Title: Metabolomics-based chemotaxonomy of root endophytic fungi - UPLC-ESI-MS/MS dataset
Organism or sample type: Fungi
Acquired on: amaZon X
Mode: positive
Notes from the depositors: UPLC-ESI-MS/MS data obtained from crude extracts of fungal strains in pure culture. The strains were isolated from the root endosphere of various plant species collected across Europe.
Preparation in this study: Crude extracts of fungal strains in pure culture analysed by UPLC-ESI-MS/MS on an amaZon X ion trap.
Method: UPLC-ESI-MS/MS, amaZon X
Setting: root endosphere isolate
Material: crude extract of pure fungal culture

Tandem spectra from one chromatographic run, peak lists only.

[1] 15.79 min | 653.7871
strong (>30%): 371.162
medium (5-30%): 271.121 313.032 314.173 329.193 330.022 425.398 457.246 477.334 481.241 495.897 518.335 527.303 552.030 567.553 573.147 614.441 634.659

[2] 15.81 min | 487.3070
strong (>30%): 445.199
medium (5-30%): 165.084 174.044 275.279 303.119 305.145 315.152 344.303 367.381 383.300 389.084 441.193 446.103 446.357
weak (<5%): 311.272 377.053 420.991 430.404

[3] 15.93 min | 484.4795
strong (>30%): 174.103 311.248
medium (5-30%): 133.053 139.089 142.167 156.055 170.108 283.248 299.178 312.180 312.365 361.867 384.350 385.213 439.423 465.396 466.250 467.393

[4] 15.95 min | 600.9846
strong (>30%): 599.219
medium (5-30%): 349.236 561.292 563.315
weak (<5%): 227.116 263.159 276.960 303.227 307.209 389.318 395.179 402.366 415.148 499.366 526.491 530.084 564.366 582.243

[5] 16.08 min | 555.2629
strong (>30%): 519.387
medium (5-30%): 273.077 461.298 520.418
weak (<5%): 217.067 237.122 293.053 327.163 346.028 348.040 371.227 461.435 462.315 470.397 477.363 521.353 538.159 553.301

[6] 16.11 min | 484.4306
strong (>30%): 233.022 284.118 315.160 337.178 385.292 412.261 443.083 466.345 468.345
medium (5-30%): 217.031 254.084 283.053 328.772 384.397 407.054 449.418 466.020 467.195

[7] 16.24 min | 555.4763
strong (>30%): 519.386
medium (5-30%): 283.224 347.979 461.320 520.340 540.316
weak (<5%): 206.991 227.118 237.066 311.266 323.214 327.131 347.134 371.158 416.180 462.301 509.808 539.354

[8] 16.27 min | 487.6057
strong (>30%): 445.256
medium (5-30%): 305.042 315.105 389.163 415.261 429.180 430.367 441.132 442.304 446.246 469.431 471.162
weak (<5%): 159.178 259.116 260.178 407.334 447.188 468.366

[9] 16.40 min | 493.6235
strong (>30%): 381.226
medium (5-30%): 269.080 382.181
weak (<5%): 223.037 270.116 331.179 383.150 413.350 474.189 477.485

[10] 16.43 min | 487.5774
strong (>30%): 445.192
medium (5-30%): 305.031 315.130 407.303 441.298 446.292 464.366 471.264
weak (<5%): 175.084 236.116 237.187 367.228 383.335 390.263 444.085 447.196 461.273 469.428

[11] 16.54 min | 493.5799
strong (>30%): 188.772 326.959 381.217 428.055 443.504 447.230 449.332 491.010
medium (5-30%): 253.241 321.368 370.272 382.213 433.366 434.055 434.868 475.243 476.504 477.346

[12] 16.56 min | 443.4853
strong (>30%): 215.053 259.272 261.048 312.054 315.931 325.303 348.960 397.194 398.928 424.226 425.229
medium (5-30%): 263.116 275.245 352.397 354.192 396.272 406.303 427.337

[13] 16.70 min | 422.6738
strong (>30%): 336.248 337.257
medium (5-30%): 134.114 148.091 195.013 296.212 322.239 350.261 351.272
weak (<5%): 119.985 135.127 162.091 210.126 323.186 338.233 352.385 365.362 405.211

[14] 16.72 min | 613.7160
strong (>30%): 577.340
medium (5-30%): 295.320 296.116 354.850 356.965 415.200 443.116 519.327 578.380 579.362 597.363
weak (<5%): 417.241 499.147 520.351 567.459 569.397 581.241 595.366

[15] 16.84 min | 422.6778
strong (>30%): 336.224 337.269
medium (5-30%): 134.130 148.141 296.222 322.266 350.367 351.241
weak (<5%): 135.127 149.017 195.073 308.274 323.143 338.239 352.228 364.243 365.257 366.300

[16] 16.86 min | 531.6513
strong (>30%): 291.152 349.069 359.112 485.318 489.260 490.272 494.678
medium (5-30%): 235.275 363.178 399.459 403.179 411.371 419.053 464.147 483.986 487.370 488.551 503.157

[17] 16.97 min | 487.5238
strong (>30%): 445.246
medium (5-30%): 164.959 244.022 305.051 305.336 306.022 315.111 316.116 331.303 346.178 408.116 429.263 441.259 442.991 446.208 447.283 470.522 471.411

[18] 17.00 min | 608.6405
strong (>30%): 347.002 354.959 409.116 419.147 427.022 463.178 464.147 525.210 532.335 535.178 546.303 566.242 573.291 574.518
medium (5-30%): 534.053 561.290 571.522 590.531

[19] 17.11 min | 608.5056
strong (>30%): 355.053 441.709 550.398 573.428 576.585 591.366
medium (5-30%): 384.334 387.147 434.428 456.710 498.304 509.369 535.116 543.210 564.209 589.356 592.102 601.522

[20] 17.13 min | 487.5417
strong (>30%): 445.207
medium (5-30%): 305.102 306.116 315.143 358.184 441.347 446.186 447.138
weak (<5%): 220.897 244.085 294.334 301.053 373.272 375.053 387.179 430.085 444.772 469.300

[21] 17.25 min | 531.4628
strong (>30%): 313.116 349.192 485.929 489.273
medium (5-30%): 273.991 274.745 323.303 330.209 338.085 359.142 375.272 463.241 465.226 485.182 488.267 490.323 491.149 517.967

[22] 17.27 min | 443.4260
strong (>30%): 164.990 166.928 177.147 179.178 193.084 211.147 217.054 261.085 277.178 337.084 370.741 385.366 397.183 397.334 402.272 411.272
medium (5-30%): 133.084 283.053

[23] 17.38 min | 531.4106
strong (>30%): 175.116 271.117 276.085 307.209 349.111 371.115 413.397 429.087 485.193 487.209 489.208 490.279 514.494 515.347 517.928
medium (5-30%): 304.053 457.398 514.303

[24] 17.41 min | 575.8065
strong (>30%): 221.172 319.258 377.117 387.271 393.056 393.304 430.272 441.178 455.276 471.210 487.272 515.273 529.304 531.475 552.803
medium (5-30%): 263.085 474.397 535.865

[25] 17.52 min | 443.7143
strong (>30%): 214.897 261.991 300.741 313.359 337.132 386.255 429.116
medium (5-30%): 176.990 201.897 240.241 261.051 315.250 316.147 338.340 363.365 385.192 426.223 426.498

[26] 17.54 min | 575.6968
strong (>30%): 199.146 237.096 300.253 309.071 319.204 321.216 341.303 384.147 442.085 455.333 541.832 547.459 559.140
medium (5-30%): 418.209 421.272 502.272 503.397 534.272

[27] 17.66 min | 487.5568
strong (>30%): 445.238
medium (5-30%): 263.084 265.272 304.881 305.160 357.209 368.366 390.303 440.967 443.209 443.681 446.271 451.474 457.522 460.147 462.772 465.938 468.428

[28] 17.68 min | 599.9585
strong (>30%): 191.178 252.897 263.211 297.085 300.348 319.397 415.145 416.116 475.306 509.584 520.930 531.303 539.167 544.616 553.117 581.241 582.219 583.152

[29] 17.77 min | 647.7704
strong (>30%): 385.200 441.243 591.319
medium (5-30%): 235.046 291.047 329.113 347.171 386.238 442.290 443.259 592.353
weak (<5%): 273.087 311.138 348.074 367.151 423.139 481.238 535.213

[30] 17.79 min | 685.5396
strong (>30%): 230.200 355.018 425.272 429.037 430.094 558.275 587.233 591.244 600.681 638.329 639.289 640.314 666.607 667.548 668.625 669.397 683.603
medium (5-30%): 260.741
